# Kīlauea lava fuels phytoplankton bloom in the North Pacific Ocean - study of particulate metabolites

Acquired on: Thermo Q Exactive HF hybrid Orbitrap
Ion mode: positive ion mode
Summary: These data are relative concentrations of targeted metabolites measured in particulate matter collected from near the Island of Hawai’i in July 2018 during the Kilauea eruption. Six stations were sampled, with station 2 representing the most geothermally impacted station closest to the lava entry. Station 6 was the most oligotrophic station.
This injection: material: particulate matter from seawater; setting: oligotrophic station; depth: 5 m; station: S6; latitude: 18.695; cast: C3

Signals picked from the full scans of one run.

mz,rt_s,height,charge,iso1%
265.9669,37,6.7e5,-,-
307.9557,37,6.1e5,-,-
442.8712,37,5.9e5,-,-
438.9027,37,8.7e5,2,75
500.3510,37,8.6e5,-,-
298.9333,37,8.4e5,-,-
381.9046,37,8.2e5,-,-
243.5006,37,7.7e5,-,-
432.9366,37,6.9e5,-,-
504.8696,37,6.6e5,-,-
171.5095,37,6.5e5,-,-
446.8913,37,8.3e5,2,69
186.0277,39,7.4e5,-,-
163.0117,39,6.9e5,-,-
148.0275,39,4.3e5,-,-
275.8529,39,5.3e5,-,-
236.8234,39,5.3e5,-,-
273.8557,39,3.4e5,-,-
250.8038,39,2.6e5,-,-
424.6793,41,8.8e5,-,-
252.8368,41,8.4e5,-,-
464.6638,41,8.4e5,-,-
588.5692,41,8.3e5,-,-
190.8481,41,8.1e5,-,-
414.6933,41,7.9e5,-,-
544.5900,41,7.8e5,-,-
540.5959,41,7.7e5,-,-
356.7348,41,7.5e5,-,-
192.8452,41,7.5e5,-,-
482.6383,41,7.4e5,-,-
522.6226,41,7.2e5,-,-
726.4807,41,7.1e5,-,-
600.5511,41,7.0e5,-,-
612.5605,41,6.8e5,-,-
602.5756,41,6.6e5,-,-
602.5483,41,6.4e5,-,-
554.6023,41,6.4e5,-,-
119.9877,41,6.3e5,-,-
698.4954,41,6.2e5,-,-
250.8397,41,5.8e5,-,-
308.7585,41,5.6e5,-,-
291.8303,41,5.5e5,-,-
718.4651,41,5.5e5,-,-
620.5469,41,5.4e5,-,-
532.6075,41,5.2e5,-,-
99.9803,41,5.2e5,-,-
840.4009,41,5.0e5,-,-
680.5021,41,5.0e5,-,-
137.9981,41,5.0e5,-,-
514.6502,41,4.9e5,-,-
238.8203,41,4.7e5,-,-
760.4480,41,4.6e5,-,-
654.5295,41,4.4e5,-,-
364.7242,41,4.2e5,-,-
655.5277,41,4.2e5,-,-
728.4776,41,4.1e5,-,-
838.4045,41,4.0e5,-,-
393.7156,41,3.8e5,-,-
202.9593,41,3.5e5,-,-
708.4802,41,3.0e5,-,-
177.9461,41,8.7e5,-,-
310.7600,41,8.7e5,-,-
390.7198,41,8.5e5,-,-
474.6926,41,8.3e5,-,-
192.8812,41,8.3e5,-,-
194.8783,41,8.3e5,-,-
366.7211,41,8.0e5,-,-
710.5209,41,8.0e5,-,-
640.5369,41,7.9e5,-,-
566.5832,41,7.8e5,-,-
624.5414,41,7.8e5,-,-
178.8648,41,7.7e5,-,-
778.4485,41,7.7e5,-,-
562.5891,41,7.6e5,-,-
786.4363,41,7.5e5,-,-
486.6316,41,7.2e5,-,-
306.7655,41,7.2e5,-,-
444.6736,41,7.1e5,-,-
720.4899,41,7.0e5,-,-
650.5657,41,6.9e5,-,-
112.8960,41,6.7e5,-,-
252.8008,41,6.7e5,-,-
368.7187,41,6.6e5,-,-
682.4993,41,6.6e5,-,-
219.8913,41,6.3e5,-,-
828.4351,41,6.1e5,-,-
173.9161,41,6.0e5,-,-
656.5571,41,5.8e5,-,-
231.8747,41,5.6e5,-,-
396.7365,41,5.5e5,-,-
830.4323,41,5.4e5,-,-
233.8717,41,5.2e5,-,-
670.5192,41,5.0e5,-,-
320.7704,41,4.9e5,-,-
175.9131,41,4.8e5,-,-
800.4129,41,4.6e5,-,-
474.6476,41,3.9e5,-,-
590.5662,41,3.9e5,-,-
276.7888,41,3.7e5,-,-
210.8557,41,3.7e5,-,-
